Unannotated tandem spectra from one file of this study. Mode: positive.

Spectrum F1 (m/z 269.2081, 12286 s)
64.9782 47
73.0411 57
82.0719 100
95.0830 33
107.0857 62
107.1171 7
108.0527 49
137.1279 25
151.1435 27
154.0739 25
171.1188 71
195.1144 34
224.1712 11
226.2483 12
236.0768 2
239.0543 2
269.2059 72

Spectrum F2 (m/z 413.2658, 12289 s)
64.9789 4
100.1116 16
102.1155 8
126.9488 4
189.0215 1
203.8022 1
235.9090 3
277.8047 1
278.8083 3
279.8228 5
301.1440 15
307.8180 6
353.8033 4
366.8024 5
367.8051 10
393.2176 1
413.2653 100

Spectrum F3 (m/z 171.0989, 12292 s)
56.9644 21
94.9708 88
94.9962 10
96.9364 67
97.9372 100
97.9878 3
154.0658 21

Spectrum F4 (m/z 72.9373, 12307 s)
41.0385 27
42.0333 9
43.0175 28
44.0128 11
44.0498 49
44.1857 3
44.3220 6
45.0325 40
45.0531 11
46.0642 8
55.9345 60
57.0558 16
57.0762 1
70.0655 6
71.4349 1
72.9369 100

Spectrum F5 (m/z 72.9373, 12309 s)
41.0258 11
41.0386 9
43.0425 19
44.0141 6
45.0343 100
45.0534 31
55.9353 84
55.9671 3
56.1635 7
72.9372 82

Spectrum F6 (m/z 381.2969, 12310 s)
44.0259 7
84.0437 100
84.0699 9
121.0986 29
123.0417 60
123.0727 5
203.2567 13
230.8801 14
233.1475 28
251.9743 12
281.9506 53
333.0547 10
336.2027 23
336.2342 2
349.8372 21

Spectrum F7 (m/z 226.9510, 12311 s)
57.0699 6
90.9756 100
91.0417 1
155.0814 3
167.0153 16

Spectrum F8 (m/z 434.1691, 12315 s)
85.1000 5
163.0599 13
164.0622 4
207.0693 3
237.0789 100
238.0827 10
240.7977 1
281.0471 3
295.2275 1
311.0959 3
342.7966 1
385.1170 1

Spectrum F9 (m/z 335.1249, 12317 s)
46.0646 10
148.0740 21
148.1273 1
156.9841 13
193.0126 5
258.9901 1
259.2418 4
259.8182 3
271.3104 5
290.0446 6
305.0338 6
335.1234 100

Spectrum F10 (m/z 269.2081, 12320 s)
62.0434 70
69.0711 100
73.0390 71
73.0666 4
81.0663 40
97.0984 34
133.0948 6
179.1025 56
193.8669 11
248.7380 14

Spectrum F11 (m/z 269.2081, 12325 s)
62.9814 38
87.0791 69
97.0989 14
111.0804 17
167.8588 10
205.1205 28
213.0808 24
221.8058 55
252.0854 13
269.2049 100

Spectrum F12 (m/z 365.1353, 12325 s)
69.0681 12
100.0753 1
185.0378 2
191.1104 2
203.0508 13
209.0891 8
240.2239 15
256.9918 2
259.2009 4
262.2117 2
307.2705 12
307.3158 1
317.9214 1
319.2564 9
332.9568 5
332.9889 1
333.1426 1
347.1223 6
365.1329 100

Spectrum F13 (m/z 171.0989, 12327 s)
41.0395 72
55.0176 100
92.0475 79
92.0872 3
94.9731 86
95.0485 70
171.1018 3

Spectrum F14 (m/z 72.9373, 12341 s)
41.0397 14
42.0335 28
43.0180 17
43.0540 9
44.0135 20
44.0505 83
45.0340 28
45.0532 18
55.9351 89
55.9635 2
56.1894 4
57.0560 17
57.1239 13
70.0671 7
71.0686 15
72.9371 100

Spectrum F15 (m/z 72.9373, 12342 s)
44.0491 38
45.0337 26
55.9350 100
55.9659 2
56.0487 5
56.2147 3
57.0556 4
72.9373 96

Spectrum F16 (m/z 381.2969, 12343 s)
67.0150 71
72.0778 34
89.0600 49
89.0953 2
90.9742 100
91.0035 7
161.0964 37
316.3062 20
317.1978 30
319.1905 33
349.2337 53
350.2351 39

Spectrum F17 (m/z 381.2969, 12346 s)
59.0487 37
59.0846 2
279.9419 4
317.9862 4
318.0278 4
321.2422 8
336.1227 18
349.1418 7
350.2338 34
381.2961 100

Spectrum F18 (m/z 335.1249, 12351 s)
84.1019 4
89.0588 2
91.0553 6
91.0918 1
126.9473 9
126.9685 2
134.9993 5
153.0972 14
173.0442 7
184.0484 9
188.9157 46
214.9162 6
261.8638 6
289.0001 10
289.1268 10
303.1419 5
335.1223 100

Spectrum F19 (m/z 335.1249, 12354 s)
90.9756 6
99.0828 2
140.9138 16
149.0188 29
186.9986 22
188.9182 47
199.9633 5
202.8955 24
205.8181 8
214.9160 38
258.9909 28
259.0237 3
278.0921 26
278.1460 2
335.1266 100

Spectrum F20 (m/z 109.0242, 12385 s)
43.0545 1
44.9920 13
45.0341 2
46.9877 100
55.0537 1
56.9913 6
59.0072 33
59.0370 1
60.9856 1
62.9819 5
64.9848 2
65.0369 3
75.0025 3
76.9980 75
79.0122 3
80.9413 2
81.0510 1
82.0409 1
89.0164 2
92.0481 1
93.0575 1

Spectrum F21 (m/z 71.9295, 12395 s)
42.0334 10
43.9534 2
44.0497 21
55.9347 63
55.9571 18
56.0498 4
57.0571 2
71.9293 100

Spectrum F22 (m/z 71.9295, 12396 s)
41.0393 7
42.0340 3
43.9528 9
44.0497 24
53.9392 2
55.9349 65
55.9564 12
56.9647 4
57.0560 2
71.9295 100

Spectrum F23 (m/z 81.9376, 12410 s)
54.9457 100
55.9386 8
64.9784 83

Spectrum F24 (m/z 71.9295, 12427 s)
42.0348 5
43.9517 4
44.0499 9
53.9385 4
55.0552 3
55.9346 71
55.9571 13
56.0501 2
57.0571 2
70.0654 5
71.9293 100

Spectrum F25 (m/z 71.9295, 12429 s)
42.0333 11
42.9540 4
44.0500 21
44.0701 1
53.0386 2
55.9347 92
56.0509 5
57.0582 1
70.0656 3
71.9291 100

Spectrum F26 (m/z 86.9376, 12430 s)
41.0392 3
42.9656 5
53.9395 3
55.9350 9
56.9427 25
57.9323 2
58.0656 2
58.9399 4
69.9339 100
70.0666 1
70.9418 47
71.0736 2
71.9518 2
86.9356 2

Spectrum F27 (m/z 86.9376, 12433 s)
42.9654 4
53.9397 11
55.9349 10
56.9424 17
57.9324 5
58.9418 3
69.9338 100
70.9417 72
86.9359 2

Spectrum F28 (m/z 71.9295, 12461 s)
41.0385 2
42.0346 11
44.0500 33
55.0175 4
55.0532 2
55.9347 100
55.9577 12
56.0487 1
57.0572 4
71.9292 96

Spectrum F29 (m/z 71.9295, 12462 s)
42.0343 11
44.0499 5
55.9348 53
55.9566 5
56.9353 1
57.0566 2
71.9293 100

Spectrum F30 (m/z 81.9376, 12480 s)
41.0394 100
41.0602 5
42.0424 67
42.0667 6
55.9342 35
67.0411 36

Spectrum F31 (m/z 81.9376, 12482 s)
42.0418 20
55.0554 29
55.9333 28
67.0434 100
67.0752 5

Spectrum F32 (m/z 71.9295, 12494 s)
42.0348 14
44.0499 8
44.5612 1
55.9349 76
55.9562 7
56.0486 1
57.0569 3
71.9293 100

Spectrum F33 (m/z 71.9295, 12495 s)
41.0390 4
42.0348 16
44.0136 2
44.0502 11
55.0537 4
55.9347 91
56.0493 2
57.0587 10
57.1346 2
70.0633 1
71.9297 100

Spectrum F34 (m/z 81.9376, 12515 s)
41.0388 100
42.0330 24
54.9454 81
67.0423 43
81.9381 43

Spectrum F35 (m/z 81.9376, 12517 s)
41.0377 22
41.0510 3
42.0328 1
49.9448 20
53.9394 15
67.0420 100
67.0774 5

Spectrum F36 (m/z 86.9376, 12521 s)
40.9700 3
42.9655 6
44.0121 7
44.0573 8
53.9390 28
55.9341 4
56.9434 43
58.9404 3
69.9343 100
70.0646 11
70.0863 1
70.9417 94
72.9360 1
86.9372 9

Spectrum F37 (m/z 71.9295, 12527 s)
40.1244 1
42.0346 31
44.0497 18
55.9348 83
55.9568 13
56.6935 2
71.9295 100

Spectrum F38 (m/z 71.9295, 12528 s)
40.3346 2
42.0345 15
44.0502 19
53.2416 1
55.0560 2
55.9347 67
55.9558 5
56.0497 7
56.9346 1
57.0585 3
70.0647 9
71.9296 100

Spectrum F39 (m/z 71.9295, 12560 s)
42.0353 25
43.0427 5
43.0536 2
43.9530 17
44.0502 27
46.3783 3
55.0192 4
55.9347 82
55.9572 21
56.0506 15
57.0567 20
70.0647 11
71.9297 100

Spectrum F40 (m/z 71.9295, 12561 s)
42.0340 10
43.0402 1
44.0499 16
55.0552 5
55.9350 64
55.9570 19
56.0496 7
56.9353 2
57.0581 10
70.0650 11
71.9300 100

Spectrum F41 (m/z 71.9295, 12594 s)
42.0343 28
43.0465 1
43.4540 2
44.0503 37
53.9657 6
55.9344 48
55.9569 16
56.0503 9
56.9341 1
56.9648 6
57.0567 4
70.0641 3
71.9292 100

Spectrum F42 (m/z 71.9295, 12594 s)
42.0341 47
44.0497 59
55.0542 5
55.9346 77
55.9564 47
56.0506 17
56.9659 7
57.0586 15
70.0639 7
71.9288 100

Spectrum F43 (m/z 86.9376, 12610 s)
40.9689 3
42.9661 27
44.0495 19
44.9912 6
53.9387 13
54.9352 2
55.9345 4
56.9424 33
58.9413 9
58.9599 6
69.9338 100
70.9412 43
86.9369 3

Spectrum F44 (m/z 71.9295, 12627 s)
42.0342 35
43.9525 7
44.0499 21
55.0549 9
55.9348 100
55.9562 6
56.0377 8
56.0490 11
57.0580 5
71.9296 81

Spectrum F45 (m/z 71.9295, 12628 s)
42.0339 28
43.9523 7
44.0500 32
55.9348 95
55.9573 24
56.0492 9
57.0575 15
70.0639 5
71.9292 100

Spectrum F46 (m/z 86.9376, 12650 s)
42.9659 5
43.0160 1
53.9390 27
55.9342 9
56.0496 7
56.9426 18
56.9632 2
57.9322 10
57.9415 16
58.9408 13
68.9237 1
68.9786 1
69.9347 35
70.9419 100
70.9803 2
86.9365 5

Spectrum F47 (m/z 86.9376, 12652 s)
42.9658 10
43.0176 11
53.9387 9
55.9317 6
56.9411 3
69.9342 100
70.9410 51

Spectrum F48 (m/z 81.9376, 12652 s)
40.0173 34
55.0533 100
77.0371 44

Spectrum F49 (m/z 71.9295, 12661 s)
40.2925 2
42.0340 42
44.0506 56
44.1973 1
55.0554 11
55.9350 100
55.9570 21
55.9789 7
56.0478 6
57.0578 10
70.0649 9
71.9299 95

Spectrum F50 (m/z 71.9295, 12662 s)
40.2663 3
42.0337 34
44.0494 75
44.0748 2
44.8471 1
55.9343 62
55.9573 14
56.0491 16
57.0583 13
70.0649 32
71.9297 100

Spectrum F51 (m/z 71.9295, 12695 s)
40.1227 2
41.0380 5
42.0340 36
43.9515 3
44.0153 2
44.0497 62
53.0396 9
55.9344 52
56.0499 5
57.0563 2
71.9296 100

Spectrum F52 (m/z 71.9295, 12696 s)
40.0304 2
40.1781 4
42.0340 46
42.0599 1
42.0846 2
43.7113 3
43.9531 7
44.0501 71
44.0817 1
44.2760 1
55.9345 88
56.0499 10
56.4525 2
57.0580 7
70.0660 6
71.9290 100

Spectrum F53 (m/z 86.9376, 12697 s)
42.0350 6
42.9653 7
43.0181 8
53.9396 22
54.9371 2
55.9569 9
56.9419 49
56.9701 2
58.9597 2
69.9340 70
70.9417 100

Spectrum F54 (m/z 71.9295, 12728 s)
42.0340 25
44.0134 21
44.0497 70
53.0369 15
55.0543 26
55.9347 72
55.9676 2
56.0500 61
56.0795 3
57.0562 9
70.0650 7
71.9292 100

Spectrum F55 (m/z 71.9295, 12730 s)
40.1536 1
40.3951 2
42.0344 21
44.0495 78
44.0726 1
55.0538 8
55.9346 74
55.9559 7
56.0507 8
57.0555 10
57.6689 1
70.0648 21
70.0894 2
71.9284 100

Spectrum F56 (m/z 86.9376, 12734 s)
41.0381 20
53.9399 16
55.9342 16
56.9427 12
57.9310 3
58.9329 3
69.9338 83
69.9549 7
70.9418 100
70.9828 1

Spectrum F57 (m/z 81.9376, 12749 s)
55.9342 100
55.9676 3
67.0403 39
79.0551 92
79.9389 2

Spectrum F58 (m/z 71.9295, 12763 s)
42.0338 21
44.0504 71
44.0805 1
55.9351 62
55.9573 11
56.0486 1
57.0577 5
70.0642 2
71.9301 100

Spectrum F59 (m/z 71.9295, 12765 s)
40.0545 2
42.0342 98
44.0500 100
44.2392 5
44.6051 7
55.0532 25
55.9343 57
55.9567 18
57.0545 18
70.0662 34
70.0991 2
71.9287 91

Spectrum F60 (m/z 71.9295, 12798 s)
42.0338 52
43.9524 13
44.0496 57
53.9391 3
55.0535 4
55.9352 79
56.0493 11
58.0641 11
70.0641 12
71.9292 100

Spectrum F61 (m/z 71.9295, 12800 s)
40.0463 4
42.0341 29
42.2313 2
44.0499 81
44.1025 2
55.0531 5
55.9349 78
55.9563 19
56.0502 28
56.0714 2
57.0580 25
57.7190 2
67.8856 2
70.0636 12
71.9294 100

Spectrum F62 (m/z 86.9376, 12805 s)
40.9700 2
43.0197 8
53.9389 14
55.9339 15
58.9706 11
58.9858 2
68.9413 11
69.9338 100
70.9426 100
86.9352 6

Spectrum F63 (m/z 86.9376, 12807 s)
43.0178 3
53.9396 17
58.9319 3
69.9339 100
69.9662 3
70.0865 2
70.9409 12
86.9362 8

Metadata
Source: Homo sapiens
Instrument: 6545 Q-TOF LC/MS
Project: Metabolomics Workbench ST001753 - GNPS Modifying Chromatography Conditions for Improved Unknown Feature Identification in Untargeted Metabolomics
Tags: GNPS
Repository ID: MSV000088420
